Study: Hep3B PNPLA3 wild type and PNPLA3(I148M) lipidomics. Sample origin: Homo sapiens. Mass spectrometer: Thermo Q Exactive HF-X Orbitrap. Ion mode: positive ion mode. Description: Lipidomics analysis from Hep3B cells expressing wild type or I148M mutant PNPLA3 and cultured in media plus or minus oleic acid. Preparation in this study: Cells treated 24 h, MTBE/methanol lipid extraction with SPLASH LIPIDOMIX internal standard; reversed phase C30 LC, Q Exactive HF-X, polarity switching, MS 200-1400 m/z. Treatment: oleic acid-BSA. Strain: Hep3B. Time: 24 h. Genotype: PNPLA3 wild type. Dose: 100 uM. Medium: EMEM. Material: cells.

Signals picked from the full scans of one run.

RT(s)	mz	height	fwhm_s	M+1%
52	217.1046	1.1e7	7	8
57	273.1670	7.9e6	6	13
68	432.2376	2.6e7	10	29
69	460.2687	5.4e7	10	30
69	415.2110	5.2e7	10	27
69	459.2484	1.5e7	9	27
70	437.1930	8.4e6	9	28
73	337.1042	8.3e6	9	23
77	313.3210	7.9e6	10	21
77	244.2058	2.3e7	4	18
85	365.1356	1.1e7	10	22
121	282.2789	1.2e7	7	19
121	300.2894	1.2e7	7	19
154	496.3391	1.3e8	10	27
162	529.3988	1.4e8	11	28
162	464.3577	1.1e7	15	29
164	528.3927	8.9e6	12	-
165	522.3552	4.3e7	11	29
166	487.3519	1.5e7	6	26
168	480.3082	9.2e6	6	27
240	524.3707	1.8e8	12	29
240	546.3525	1.2e7	10	29
243	482.3238	1.6e7	6	27
337	436.3412	9.6e6	17	28
346	391.2837	1.0e8	13	28
346	413.2656	6.5e7	13	26
346	803.5422	4.5e7	13	53
346	429.2396	2.8e7	13	27
346	454.2921	1.8e7	13	28
346	798.5869	9.1e6	11	54
371	701.6186	2.2e7	31	49
375	681.6501	1.0e7	18	49
394	681.6500	1.0e7	75	48
428	701.6186	3.0e7	54	48
449	884.5432	1.1e7	7	57
513	752.5220	7.9e6	14	47
531	778.5374	3.2e7	19	-
534	779.5407	1.6e7	19	29
535	339.2889	4.3e7	8	23
535	385.2731	3.7e7	7	27
535	821.5316	2.4e7	7	50
535	843.5133	9.5e6	9	53
536	838.5583	9.0e7	7	51
538	675.5429	8.5e7	9	41
553	701.5588	1.5e8	10	45
553	678.5063	6.8e7	14	41
553	723.5406	9.6e6	9	44
553	764.5431	9.2e6	14	44
566	804.5530	5.7e7	13	51
566	790.5581	1.3e7	8	44
567	762.5060	1.4e7	15	-
568	726.5038	1.3e7	16	42
571	704.5218	1.9e8	18	44
571	754.5373	3.0e7	14	47
576	808.5113	1.6e7	9	48
583	834.5268	2.0e7	8	57
586	876.5584	2.0e7	6	51
586	599.5025	1.7e7	5	49
587	752.5192	1.8e7	23	45
587	689.5584	1.1e8	12	42
587	738.5046	1.8e7	8	47
590	730.5373	3.1e8	20	45
590	691.5648	1.2e7	12	17
593	902.5743	1.1e8	6	54
593	625.5183	8.0e7	7	44
593	885.5477	3.2e7	7	51
597	784.5114	2.9e7	8	49
597	734.4958	1.8e7	10	45
604	756.5531	8.7e7	41	47
604	810.5269	6.8e7	9	48
604	692.5219	2.7e7	13	42
604	760.5120	1.3e7	13	-
609	780.5530	4.9e8	12	49
609	802.5347	2.9e7	11	49
610	1024.6769	2.3e7	7	56
613	575.5028	8.4e6	17	43
614	828.5504	1.6e7	13	50
615	806.5686	3.1e8	15	52
616	738.5062	1.1e8	7	45
621	768.5537	1.3e7	14	51
622	764.5219	2.8e8	7	48
622	313.2733	1.1e7	8	23
622	766.5599	9.6e6	7	52
623	718.5375	7.2e7	20	44
623	623.5027	1.3e7	7	44
624	686.6270	2.4e7	15	-
625	625.5184	1.1e7	6	47
625	667.6129	9.6e6	15	48
626	902.5744	1.3e7	6	51
628	685.6236	4.8e7	15	-
629	904.5893	1.2e7	6	52
629	665.6550	9.9e6	14	50
629	627.5339	9.1e6	6	45
631	744.5532	5.9e7	12	45
631	797.5297	1.3e7	11	58
632	339.2890	2.5e8	9	23
632	792.5743	1.7e8	9	48
632	775.5478	6.8e7	9	48
635	1478.1150	1.2e7	5	84
635	752.5207	8.4e6	9	47
638	1406.1415	1.2e7	8	-
638	703.5016	8.4e6	11	38
639	703.6317	9.0e6	11	37
640	570.5468	4.8e7	8	38
640	759.5871	3.4e7	8	48
641	703.5743	1.3e9	11	44
641	1407.1444	1.1e7	8	52
642	725.5561	5.5e7	12	45
642	812.5429	1.2e7	6	60
642	518.4928	9.6e6	5	40
642	536.5036	8.7e6	6	44
643	685.6239	2.8e7	11	53
644	770.5690	1.5e7	12	47
645	806.5688	5.5e8	10	52
645	828.5505	2.2e7	9	53
646	1512.0989	1.0e7	9	98
648	738.6462	2.0e8	8	45
648	737.6396	8.4e6	8	-
649	706.5375	1.0e9	12	43
649	728.5194	5.3e7	9	44
649	369.3512	2.0e7	7	28
650	833.5875	1.3e8	12	30
652	1412.0673	1.8e7	9	87
653	832.5842	2.4e8	12	-
653	1538.1153	8.0e6	7	93
653	854.5661	7.9e6	11	-
654	764.5216	4.7e8	6	48
654	623.5024	2.0e7	6	44
654	1470.0512	1.4e7	6	89
654	1528.0365	1.4e7	5	115
654	1438.0830	1.3e7	11	89
655	1496.0675	1.7e7	8	89
655	700.5719	1.6e7	5	45
656	1554.0527	1.2e7	6	79
657	729.5898	5.7e7	11	47
659	755.5392	9.5e6	24	-
660	790.5372	6.0e8	8	50
660	1580.0675	1.8e7	6	114
661	1522.0832	3.2e7	8	90
661	649.5184	2.0e7	8	50
662	928.5900	1.1e7	6	54
662	651.5342	1.0e7	5	39
666	1464.0986	4.4e7	13	89
667	732.5530	2.2e9	17	44
667	782.5684	7.5e8	10	48
667	1514.1143	2.6e7	9	90
667	754.5353	2.0e7	23	-
670	690.5064	3.0e7	19	47
672	1490.1147	2.9e7	17	92
672	1540.1304	2.0e7	11	87
673	808.5842	4.8e8	12	52
674	1566.1453	1.1e7	11	98
675	836.5428	9.3e7	9	50
675	603.5339	4.6e7	6	44
675	880.5898	4.0e7	6	55
675	863.5629	1.7e7	7	52
676	758.5688	1.3e9	26	47
676	1516.1273	1.8e7	19	77
676	1472.0679	1.0e7	10	82
677	705.5898	4.9e7	12	47
678	740.5217	4.6e8	7	46
678	599.5028	2.9e7	7	44
678	1498.0839	2.0e7	8	85
678	1480.0368	1.0e7	5	96
679	758.4880	8.9e6	25	47
680	1506.0516	1.5e7	5	83
681	762.5275	6.3e7	12	48
681	834.5998	2.5e7	18	61
682	1525.1034	1.7e7	11	-
683	904.5902	2.1e8	7	55
683	627.5341	1.9e8	7	43
683	887.5636	7.0e7	7	51
684	1653.0954	2.4e7	7	101
685	766.5371	8.1e8	10	48
685	625.5186	3.8e7	10	46
686	1532.0684	2.8e7	8	99
686	1524.0998	1.7e7	11	-
686	1526.1077	8.7e6	11	45
687	577.5186	8.7e7	10	42
688	749.5325	1.2e7	9	48
689	788.5435	6.4e7	11	49
691	792.5515	9.4e7	7	49
693	784.5844	5.6e8	15	48
693	716.5220	9.7e7	11	41
693	806.5666	1.5e7	19	50
693	780.5506	1.1e7	23	50
694	663.4530	1.8e7	16	48
694	680.4795	8.3e6	16	51
696	603.5341	5.3e7	8	45
696	792.5769	3.8e7	6	44
696	717.5890	2.3e7	14	45
697	812.5428	1.6e8	10	51
697	775.5478	9.7e6	9	44
698	601.5183	1.5e7	8	39
699	742.5375	2.4e8	8	47
702	748.5270	1.4e7	7	-
702	796.5840	8.3e6	13	59
702	838.5583	4.8e7	10	53
704	720.5531	1.2e8	12	45
706	778.5374	1.4e7	7	47
